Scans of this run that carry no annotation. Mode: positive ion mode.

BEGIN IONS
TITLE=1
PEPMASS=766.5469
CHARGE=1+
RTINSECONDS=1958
184.0191 96
377.2444 8
403.2659 21
406.2521 9
581.7313 7
625.5362 100
668.5529 8
706.6393 16
748.5182 48
749.6006 41
END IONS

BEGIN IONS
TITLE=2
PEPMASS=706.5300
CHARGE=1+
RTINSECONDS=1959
184.0224 100
185.0000 18
186.0071 8
339.9875 17
349.3398 11
566.1733 5
580.2368 5
594.1763 5
608.2518 5
650.4131 9
END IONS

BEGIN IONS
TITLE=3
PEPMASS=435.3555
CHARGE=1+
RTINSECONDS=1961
98.9916 20
113.0810 7
211.0609 11
314.3603 5
323.1112 69
323.7945 6
365.3082 6
379.1832 100
407.4043 8
417.3237 33
END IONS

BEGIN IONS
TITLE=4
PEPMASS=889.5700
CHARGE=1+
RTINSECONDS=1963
282.9824 19
283.9837 5
284.9816 6
505.2577 26
607.7511 7
627.5896 8
628.5740 22
629.5488 100
871.7342 24
872.6556 12
END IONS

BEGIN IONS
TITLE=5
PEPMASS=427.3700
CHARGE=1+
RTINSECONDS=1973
128.9829 4
185.0926 44
203.0868 16
269.1561 37
287.1836 6
297.1359 27
315.2022 100
371.1957 3
409.3164 3
END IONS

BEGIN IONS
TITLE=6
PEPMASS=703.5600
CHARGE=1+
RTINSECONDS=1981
184.0408 100
185.0050 28
186.0244 10
685.5816 19
END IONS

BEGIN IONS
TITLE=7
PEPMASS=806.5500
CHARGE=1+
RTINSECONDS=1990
183.9771 100
184.9654 21
185.9772 8
480.3594 5
605.5447 7
606.5618 11
607.5569 51
621.5522 11
665.5214 5
788.5303 28
END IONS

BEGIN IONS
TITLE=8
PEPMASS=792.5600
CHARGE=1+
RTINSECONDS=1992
184.0216 19
605.5994 14
606.6021 20
607.5825 100
608.2067 4
651.6508 3
774.5939 4
END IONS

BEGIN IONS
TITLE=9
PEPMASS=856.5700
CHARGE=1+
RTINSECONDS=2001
184.0198 100
184.9580 23
186.0617 4
657.6613 13
671.6255 6
769.5870 7
838.7228 6
839.5237 2
END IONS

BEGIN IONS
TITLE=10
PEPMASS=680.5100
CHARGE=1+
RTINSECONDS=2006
184.0299 11
185.0263 3
606.4252 8
608.4248 5
623.4534 3
624.4263 23
662.4504 100
663.1498 6
END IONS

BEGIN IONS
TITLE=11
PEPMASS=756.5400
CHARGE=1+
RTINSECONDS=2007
183.9884 100
184.9778 29
185.9921 11
255.1664 4
615.6039 5
697.4797 2
738.4977 3
END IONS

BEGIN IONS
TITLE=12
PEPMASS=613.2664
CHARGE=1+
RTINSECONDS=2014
239.1843 40
339.9990 15
557.3718 2
596.2067 100
END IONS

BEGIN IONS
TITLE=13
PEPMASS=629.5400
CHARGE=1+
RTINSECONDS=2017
267.1929 5
271.1940 9
289.2087 7
341.2728 100
342.2786 42
343.2702 24
345.2425 25
555.5164 4
573.4096 5
611.4873 5
END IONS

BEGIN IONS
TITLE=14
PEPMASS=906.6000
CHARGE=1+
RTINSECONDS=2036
287.0453 21
607.9222 24
646.5956 98
682.6827 27
721.8211 23
847.7054 17
852.9924 19
888.7231 100
889.6149 37
890.6960 30
END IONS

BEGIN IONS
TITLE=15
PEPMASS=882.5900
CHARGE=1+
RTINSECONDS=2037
183.9964 100
185.0067 24
186.0067 10
282.9358 7
557.5887 13
558.5794 15
621.6159 7
622.5237 32
795.5551 15
864.6219 21
END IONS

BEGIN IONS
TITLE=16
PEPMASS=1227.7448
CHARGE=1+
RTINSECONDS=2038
520.6115 17
844.7063 28
900.6711 17
986.5645 31
1006.7767 45
1008.7335 16
1024.7421 33
1065.9982 19
1154.8337 17
1209.8488 100
END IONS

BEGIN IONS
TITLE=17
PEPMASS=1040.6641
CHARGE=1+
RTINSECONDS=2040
518.5446 3
536.4413 18
554.6483 3
698.6126 4
860.6161 10
878.5878 8
1022.6671 100
1023.4467 5
END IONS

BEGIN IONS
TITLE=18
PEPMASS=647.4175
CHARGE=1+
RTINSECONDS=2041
479.2305 19
535.2928 96
591.3551 100
647.4170 51
END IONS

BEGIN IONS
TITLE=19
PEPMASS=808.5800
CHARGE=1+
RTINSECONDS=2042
184.0142 100
184.9295 6
482.3718 25
537.3930 8
621.4592 8
649.4644 18
650.4730 30
666.4639 7
667.5548 6
790.6083 90
END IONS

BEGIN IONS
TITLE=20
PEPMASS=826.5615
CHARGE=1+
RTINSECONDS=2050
95.0848 4
102.0541 4
132.1370 100
184.0717 59
203.1778 3
222.0116 8
341.3017 19
605.5411 3
627.5292 12
643.4624 3
END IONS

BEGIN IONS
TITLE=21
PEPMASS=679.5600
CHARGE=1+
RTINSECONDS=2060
184.0147 64
185.0116 16
186.0404 4
567.3524 14
595.3871 15
605.4055 4
607.4600 4
623.3948 100
661.4756 47
662.4495 3
END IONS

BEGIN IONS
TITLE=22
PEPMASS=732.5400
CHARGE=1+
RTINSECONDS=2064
184.0339 100
185.0229 25
186.0418 10
END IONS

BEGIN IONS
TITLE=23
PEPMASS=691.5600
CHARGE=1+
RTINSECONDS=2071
184.0717 100
185.0753 28
186.0760 12
END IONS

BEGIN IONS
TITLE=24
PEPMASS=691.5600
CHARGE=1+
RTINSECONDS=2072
184.0004 100
184.9712 34
185.9717 14
550.5017 2
635.4776 3
673.5575 21
END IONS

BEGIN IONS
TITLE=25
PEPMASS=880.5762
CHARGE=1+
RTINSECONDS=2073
183.9889 96
538.4994 6
556.5524 100
621.5281 7
681.6867 6
697.6246 5
718.6866 12
793.5803 9
821.6014 18
862.7902 11
END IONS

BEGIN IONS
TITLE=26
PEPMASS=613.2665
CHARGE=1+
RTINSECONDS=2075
239.1580 40
327.2387 9
339.9611 14
557.3735 10
594.6792 4
596.1629 100
596.8735 3
END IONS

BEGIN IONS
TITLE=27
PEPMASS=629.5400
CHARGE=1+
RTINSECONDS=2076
267.2137 5
271.2024 10
289.2156 8
341.2856 100
342.2828 43
343.2802 26
345.2589 29
555.4935 5
573.3768 6
611.4349 5
END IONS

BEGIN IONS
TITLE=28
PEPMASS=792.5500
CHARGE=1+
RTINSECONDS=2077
183.9914 49
605.5665 14
606.5816 19
607.5601 100
608.6252 2
651.6096 5
774.5840 6
END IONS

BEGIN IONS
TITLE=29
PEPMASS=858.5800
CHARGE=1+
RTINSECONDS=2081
184.0149 100
184.9961 21
186.0058 5
283.0493 5
571.4003 2
651.6605 2
659.7202 3
673.5708 12
771.6317 5
840.6683 4
END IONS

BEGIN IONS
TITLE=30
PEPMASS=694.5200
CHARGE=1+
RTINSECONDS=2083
124.9988 4
184.0719 100
185.0755 27
186.0762 12
END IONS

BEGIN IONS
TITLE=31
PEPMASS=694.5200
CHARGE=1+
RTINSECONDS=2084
184.0114 100
185.0188 32
186.0233 14
336.1892 9
337.2627 7
359.3069 4
570.5392 4
638.4763 14
676.5268 6
END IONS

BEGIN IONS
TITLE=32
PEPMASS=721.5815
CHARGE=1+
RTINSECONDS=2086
183.9912 100
185.0525 4
360.2433 3
362.2176 9
363.2726 7
661.4464 12
665.4384 10
703.5534 11
704.4751 13
721.5790 6
END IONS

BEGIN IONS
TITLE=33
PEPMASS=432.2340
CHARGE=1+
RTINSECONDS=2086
98.9834 100
208.9513 17
210.9477 14
312.2950 13
318.2514 5
362.0223 13
375.1707 5
376.1702 19
414.0785 12
432.2323 20
END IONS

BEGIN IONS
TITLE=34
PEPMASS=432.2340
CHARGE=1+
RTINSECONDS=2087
312.3387 8
318.9242 7
320.9087 34
322.9097 24
344.0724 16
375.2419 8
376.2391 14
413.4640 14
414.2408 30
415.2367 100
END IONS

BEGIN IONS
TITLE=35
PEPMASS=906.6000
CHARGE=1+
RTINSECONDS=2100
283.0726 19
624.6125 35
645.4254 23
646.4820 100
723.6158 28
846.6467 21
847.7296 89
859.5220 19
888.7454 63
906.6099 67
END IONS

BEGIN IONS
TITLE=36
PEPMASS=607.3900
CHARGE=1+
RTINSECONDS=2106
95.0848 6
97.1005 4
109.1002 4
123.1157 2
439.1990 11
495.2614 100
551.3239 44
607.3853 7
END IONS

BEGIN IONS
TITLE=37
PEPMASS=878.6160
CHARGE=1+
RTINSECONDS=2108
146.9804 12
163.1759 3
184.0718 100
267.7163 3
271.9340 3
337.3715 4
382.9974 4
551.0186 3
605.5447 4
695.4952 34
END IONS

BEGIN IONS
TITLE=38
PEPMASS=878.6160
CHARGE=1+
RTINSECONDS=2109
536.5044 26
554.4841 6
577.5719 8
579.6046 7
605.5377 7
695.5318 15
819.5121 73
820.4672 6
860.6054 100
861.5632 6
END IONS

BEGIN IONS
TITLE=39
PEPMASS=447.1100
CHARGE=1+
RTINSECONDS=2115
149.0219 18
149.0436 33
151.0403 15
326.9821 14
343.0130 44
359.0245 17
360.0251 14
361.0227 100
409.3037 78
410.3070 71
END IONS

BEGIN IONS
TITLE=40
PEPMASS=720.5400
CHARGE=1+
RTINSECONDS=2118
184.0011 100
184.9949 26
186.0247 9
359.2408 7
362.2136 23
702.5355 10
720.5386 3
END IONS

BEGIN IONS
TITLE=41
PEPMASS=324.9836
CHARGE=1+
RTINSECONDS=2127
213.2036 15
251.1566 16
269.1023 88
281.2530 13
283.3040 23
289.3456 15
293.3304 30
306.2734 19
307.1634 100
308.2948 15
END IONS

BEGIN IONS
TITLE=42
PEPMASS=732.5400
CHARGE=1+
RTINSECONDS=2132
184.0169 100
184.9970 26
186.0278 11
714.4641 3
END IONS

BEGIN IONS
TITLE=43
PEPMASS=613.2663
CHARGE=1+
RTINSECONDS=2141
239.1760 40
327.2686 8
339.9533 16
501.3129 3
557.3660 26
596.1753 100
596.8671 3
END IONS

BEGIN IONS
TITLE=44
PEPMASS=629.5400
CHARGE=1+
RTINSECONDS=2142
267.2103 5
271.1903 10
289.2209 7
341.2833 100
342.2839 46
343.2745 28
345.2710 28
555.5337 4
573.4931 5
612.3387 5
END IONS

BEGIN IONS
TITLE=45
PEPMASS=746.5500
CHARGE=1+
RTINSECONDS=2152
184.0063 100
185.0124 22
186.0153 8
359.2286 9
362.2225 5
386.2312 8
388.2277 39
408.2562 3
605.6209 10
728.5090 10
END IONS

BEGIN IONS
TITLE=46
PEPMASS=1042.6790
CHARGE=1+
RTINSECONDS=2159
538.5121 28
556.5391 100
557.4307 3
718.5486 23
879.8002 2
880.6440 28
957.6857 2
1024.6780 8
END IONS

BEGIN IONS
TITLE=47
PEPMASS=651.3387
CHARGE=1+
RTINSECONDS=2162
184.0227 4
193.0927 4
277.2353 8
295.2634 84
321.9938 39
341.2908 7
539.2930 5
595.3948 73
633.6950 13
634.3201 100
END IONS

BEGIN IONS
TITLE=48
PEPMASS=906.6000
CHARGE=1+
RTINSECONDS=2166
646.5004 100
666.4487 13
707.6293 13
721.7298 18
821.6686 18
842.5959 20
847.6309 40
870.4628 14
888.7568 57
889.7362 47
END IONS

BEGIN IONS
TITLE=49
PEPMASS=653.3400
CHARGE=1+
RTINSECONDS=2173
295.2460 51
296.2282 19
297.2427 19
321.9465 13
323.9861 21
341.3207 20
596.4214 12
597.3989 40
635.6880 28
636.3619 100
END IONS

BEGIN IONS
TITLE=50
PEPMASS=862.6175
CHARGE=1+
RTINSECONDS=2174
146.9803 6
182.1483 6
184.0719 100
206.8111 6
207.9959 40
236.0268 37
264.2677 9
297.2905 6
649.5105 9
775.5215 16
END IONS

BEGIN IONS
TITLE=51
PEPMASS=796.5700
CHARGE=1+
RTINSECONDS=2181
183.9908 100
184.9773 23
185.9725 7
392.2558 4
405.2672 4
436.2704 6
611.6071 4
655.5786 11
778.5549 11
779.6010 4
END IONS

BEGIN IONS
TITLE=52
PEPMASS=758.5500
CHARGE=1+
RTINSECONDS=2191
184.0006 100
184.9913 24
185.9968 10
604.6236 2
699.5383 3
END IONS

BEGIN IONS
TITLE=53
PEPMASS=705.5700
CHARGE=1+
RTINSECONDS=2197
184.0338 100
185.0263 27
186.0384 10
687.6008 15
END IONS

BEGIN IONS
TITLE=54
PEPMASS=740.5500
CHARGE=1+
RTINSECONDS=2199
184.0152 74
557.4927 3
597.5129 5
598.5502 7
599.5056 100
600.1530 4
681.4558 12
END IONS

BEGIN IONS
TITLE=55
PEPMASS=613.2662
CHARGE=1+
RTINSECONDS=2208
95.0849 6
109.1001 4
340.0027 5
389.1824 3
445.2466 28
501.3087 100
557.3701 16
END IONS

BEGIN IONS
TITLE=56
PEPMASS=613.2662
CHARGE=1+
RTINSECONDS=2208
239.1801 19
327.2821 4
339.9574 7
501.3299 9
557.3998 100
596.1553 47
END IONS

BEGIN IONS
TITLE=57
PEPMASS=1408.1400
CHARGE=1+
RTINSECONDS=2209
686.6718 2
703.6030 53
704.6129 100
705.6025 51
717.6406 2
718.5803 5
719.6764 3
886.6744 27
887.6772 69
888.6776 53
END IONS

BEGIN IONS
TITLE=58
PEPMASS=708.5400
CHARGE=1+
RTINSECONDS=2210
124.9989 2
184.0719 100
185.0755 26
186.0761 12
END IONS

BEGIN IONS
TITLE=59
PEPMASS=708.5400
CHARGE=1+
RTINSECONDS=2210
184.0114 100
184.9927 32
185.9941 13
350.2090 9
359.2213 3
652.4323 14
690.5255 3
END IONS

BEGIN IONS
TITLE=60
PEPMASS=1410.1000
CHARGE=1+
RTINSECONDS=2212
703.6063 54
704.6052 56
705.5955 5
706.5679 67
707.5747 65
720.5889 8
721.5662 8
888.9656 7
889.6724 81
890.6333 100
END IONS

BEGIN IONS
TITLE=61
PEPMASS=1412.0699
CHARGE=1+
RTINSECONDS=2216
704.6130 6
705.7034 6
706.5737 100
707.5573 9
708.6561 7
720.6081 13
889.6316 9
890.6520 7
891.7371 13
892.6571 6
END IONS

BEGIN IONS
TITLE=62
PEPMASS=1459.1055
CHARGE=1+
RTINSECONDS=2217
703.6194 54
717.6746 3
756.6090 79
770.7129 9
939.6729 100
END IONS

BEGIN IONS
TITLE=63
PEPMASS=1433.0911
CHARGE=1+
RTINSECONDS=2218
703.5956 58
717.6261 3
726.7524 2
729.5954 3
730.5594 77
744.6703 9
913.6028 100
914.4160 3
END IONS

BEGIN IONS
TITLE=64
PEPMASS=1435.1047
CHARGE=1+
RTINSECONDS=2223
703.6060 58
704.5920 5
705.6659 3
717.6586 3
730.6752 3
731.6088 5
732.5970 75
746.6052 9
914.6896 7
915.6643 100
END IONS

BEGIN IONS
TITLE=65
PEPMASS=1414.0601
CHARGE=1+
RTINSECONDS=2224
706.5829 57
707.5698 100
708.5642 57
720.6708 8
721.5815 12
722.5839 9
889.6848 3
890.6493 5
891.7301 5
1355.0963 6
END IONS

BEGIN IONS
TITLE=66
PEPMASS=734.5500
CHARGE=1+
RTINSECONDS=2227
184.0091 100
184.9859 27
185.9874 12
359.2351 2
376.2263 8
716.5516 2
END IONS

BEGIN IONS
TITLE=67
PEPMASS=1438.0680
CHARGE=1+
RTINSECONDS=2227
705.8815 6
706.5878 90
720.5769 14
732.5969 100
733.6053 6
746.6027 13
889.6598 6
915.7148 8
917.7227 8
1379.1107 8
END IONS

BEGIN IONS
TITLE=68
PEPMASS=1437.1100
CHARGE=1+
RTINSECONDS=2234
703.6584 35
704.6769 58
705.6252 35
731.5957 11
732.5814 33
733.6014 64
734.5928 45
915.6356 40
916.6638 100
917.6561 72
END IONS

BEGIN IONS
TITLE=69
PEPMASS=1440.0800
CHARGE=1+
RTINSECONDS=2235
706.6023 55
707.5770 88
708.5765 51
721.5637 14
732.5820 51
733.5707 100
734.6001 64
747.6146 17
748.6000 9
1381.1846 8
END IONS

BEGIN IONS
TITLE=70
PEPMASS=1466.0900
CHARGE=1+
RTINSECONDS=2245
706.5662 4
732.5915 60
733.5834 100
734.5877 62
746.5973 6
747.6148 13
748.6985 8
916.6361 5
917.7529 4
1407.2173 5
END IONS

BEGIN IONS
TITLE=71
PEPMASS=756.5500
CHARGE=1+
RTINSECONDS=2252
184.0232 100
184.8122 3
572.5162 3
573.5165 5
696.5109 21
697.5098 33
END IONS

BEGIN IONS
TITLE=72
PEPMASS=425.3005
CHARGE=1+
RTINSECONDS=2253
175.1205 8
203.1097 37
204.1031 4
233.1583 6
257.0981 28
313.1463 20
368.2945 4
369.2265 100
369.9096 5
407.2984 4
END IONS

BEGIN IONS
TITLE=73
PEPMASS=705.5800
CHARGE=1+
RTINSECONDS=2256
184.0111 100
184.9928 32
186.0026 12
687.7109 20
END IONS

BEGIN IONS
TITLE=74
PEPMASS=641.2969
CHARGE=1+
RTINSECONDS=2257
249.1917 3
267.2054 61
267.8823 2
339.9684 21
583.3468 2
584.3531 17
585.3462 10
624.2252 100
END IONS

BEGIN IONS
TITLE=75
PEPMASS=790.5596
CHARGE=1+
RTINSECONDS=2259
184.0592 26
605.5839 100
606.2705 4
649.5933 13
END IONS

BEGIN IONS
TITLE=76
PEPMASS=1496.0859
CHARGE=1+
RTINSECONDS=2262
706.5992 4
732.5791 86
733.6464 2
746.5741 13
764.5981 100
778.6042 11
790.5917 6
915.6155 7
947.7235 4
1437.0701 5
END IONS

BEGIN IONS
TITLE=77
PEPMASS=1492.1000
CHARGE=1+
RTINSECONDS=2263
732.5971 69
733.5999 87
734.5966 54
747.6184 15
758.6294 55
759.6354 100
760.6049 77
773.6523 14
774.6379 10
1433.0503 14
END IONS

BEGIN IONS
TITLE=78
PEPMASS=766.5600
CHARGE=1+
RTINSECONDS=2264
184.0301 100
184.9995 18
186.0395 5
524.3217 2
525.3411 5
526.4130 3
624.5513 2
625.5460 24
707.5139 4
749.5570 4
END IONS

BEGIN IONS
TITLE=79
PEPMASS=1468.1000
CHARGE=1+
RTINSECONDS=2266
124.9992 3
184.0718 100
185.0754 20
186.0761 10
END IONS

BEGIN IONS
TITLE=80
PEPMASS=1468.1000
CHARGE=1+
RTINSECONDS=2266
732.6392 25
733.6262 73
734.6344 100
735.6235 71
736.6211 27
747.6296 11
748.6413 15
749.7235 11
765.6943 11
948.6934 13
END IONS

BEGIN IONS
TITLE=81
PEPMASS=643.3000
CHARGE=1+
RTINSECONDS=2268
249.3032 3
267.2496 38
268.2694 12
269.3025 12
340.0433 3
341.0412 4
342.0021 6
626.2352 100
END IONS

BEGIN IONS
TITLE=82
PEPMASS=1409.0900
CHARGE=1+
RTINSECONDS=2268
676.6598 2
703.6072 64
704.6660 2
705.8832 4
706.5892 73
717.6196 3
720.6313 9
886.7008 4
889.6155 100
890.4581 3
END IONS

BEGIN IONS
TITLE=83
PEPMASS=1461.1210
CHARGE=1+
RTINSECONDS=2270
703.6041 52
728.6357 4
729.6437 12
732.6415 10
754.6918 3
755.6614 3
758.6373 70
772.7341 8
915.6893 16
941.6947 100
END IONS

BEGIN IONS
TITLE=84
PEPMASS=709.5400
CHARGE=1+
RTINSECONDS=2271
184.0720 100
185.0757 36
186.0763 30
187.0799 4
END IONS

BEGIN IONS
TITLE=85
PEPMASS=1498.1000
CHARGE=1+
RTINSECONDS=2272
732.5939 61
733.5934 80
734.6053 41
747.6674 12
764.6002 51
765.5978 96
766.6173 100
779.6826 11
780.7079 11
1439.1487 14
END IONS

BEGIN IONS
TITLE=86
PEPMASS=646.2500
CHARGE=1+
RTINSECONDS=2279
268.2548 26
269.2639 22
281.2911 37
364.3284 15
589.4100 37
590.5188 25
627.4939 38
628.4243 100
629.3120 98
637.2437 45
END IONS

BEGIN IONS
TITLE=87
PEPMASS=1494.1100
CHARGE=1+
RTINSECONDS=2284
732.6091 33
733.5825 68
734.5967 89
735.6132 51
736.6948 23
758.6469 19
759.6213 62
760.6027 100
761.5990 76
762.5953 36
END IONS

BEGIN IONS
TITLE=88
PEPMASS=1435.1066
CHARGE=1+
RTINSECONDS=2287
685.6287 2
703.5790 57
717.7004 3
732.5759 81
733.6239 3
746.6333 7
915.6298 100
916.6238 3
END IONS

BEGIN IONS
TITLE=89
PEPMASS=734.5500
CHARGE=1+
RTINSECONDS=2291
184.0297 100
185.0185 31
186.0269 14
END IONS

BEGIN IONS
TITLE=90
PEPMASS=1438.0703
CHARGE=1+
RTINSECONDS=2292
706.5928 89
707.5747 92
720.5795 12
721.6031 12
732.5875 98
733.5977 100
746.6974 12
747.6110 14
916.6656 8
1380.0452 11
END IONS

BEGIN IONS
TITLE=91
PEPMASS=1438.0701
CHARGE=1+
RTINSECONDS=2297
705.6389 2
706.5729 98
720.5953 14
732.5767 100
733.5631 4
734.6163 2
746.5782 14
889.7262 5
915.6589 5
1379.1581 7
END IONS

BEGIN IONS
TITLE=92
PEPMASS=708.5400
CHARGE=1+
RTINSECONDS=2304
184.0719 100
185.0755 27
186.0763 11
END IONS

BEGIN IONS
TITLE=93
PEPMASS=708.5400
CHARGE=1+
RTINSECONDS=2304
184.0135 100
185.0087 32
186.0096 14
652.4023 6
END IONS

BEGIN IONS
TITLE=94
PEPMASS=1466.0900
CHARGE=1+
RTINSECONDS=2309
707.5540 5
732.5697 58
733.5739 100
734.5593 63
746.5961 7
747.5815 12
748.6693 8
759.5863 7
916.6615 5
1407.0127 7
END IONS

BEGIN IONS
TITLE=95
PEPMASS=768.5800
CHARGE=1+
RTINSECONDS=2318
184.0158 100
185.0107 26
186.0197 8
625.5504 3
626.5684 3
627.5930 24
709.4739 2
751.5444 3
END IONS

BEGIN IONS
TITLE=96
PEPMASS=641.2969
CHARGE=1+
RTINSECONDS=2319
249.2346 4
267.2371 60
339.9989 18
622.9223 2
624.2520 100
624.9565 2
END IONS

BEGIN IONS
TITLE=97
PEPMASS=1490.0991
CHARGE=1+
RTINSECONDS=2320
707.6401 2
732.5847 87
746.5978 13
758.5994 100
759.2325 5
772.6191 17
783.6135 3
915.6639 4
941.6345 5
1431.1814 6
END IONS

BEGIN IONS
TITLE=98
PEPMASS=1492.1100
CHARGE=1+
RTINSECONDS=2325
732.5979 57
733.5828 91
734.5986 52
747.6031 12
748.5925 9
758.5870 56
759.6167 100
760.6077 64
773.6094 14
1433.1090 9
END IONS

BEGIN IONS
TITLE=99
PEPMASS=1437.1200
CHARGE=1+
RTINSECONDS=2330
704.6133 7
705.6195 77
719.5742 4
732.5619 100
733.6102 6
746.5911 11
888.7709 2
915.6233 99
916.6311 6
917.6295 4
END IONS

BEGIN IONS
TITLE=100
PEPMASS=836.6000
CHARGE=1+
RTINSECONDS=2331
183.9986 100
184.9822 21
185.9866 4
651.5748 21
END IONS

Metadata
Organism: Homo sapiens
MS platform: LTQ Orbitrap Velos
Study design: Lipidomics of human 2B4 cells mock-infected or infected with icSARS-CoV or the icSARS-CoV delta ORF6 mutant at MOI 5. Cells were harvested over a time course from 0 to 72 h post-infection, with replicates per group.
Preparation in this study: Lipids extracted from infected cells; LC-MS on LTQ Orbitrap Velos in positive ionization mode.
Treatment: icSARS-CoV infection
Dose: MOI 5
Time: 24 h post-infection
Strain: 2B4
Method: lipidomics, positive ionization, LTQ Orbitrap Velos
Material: cells
Title: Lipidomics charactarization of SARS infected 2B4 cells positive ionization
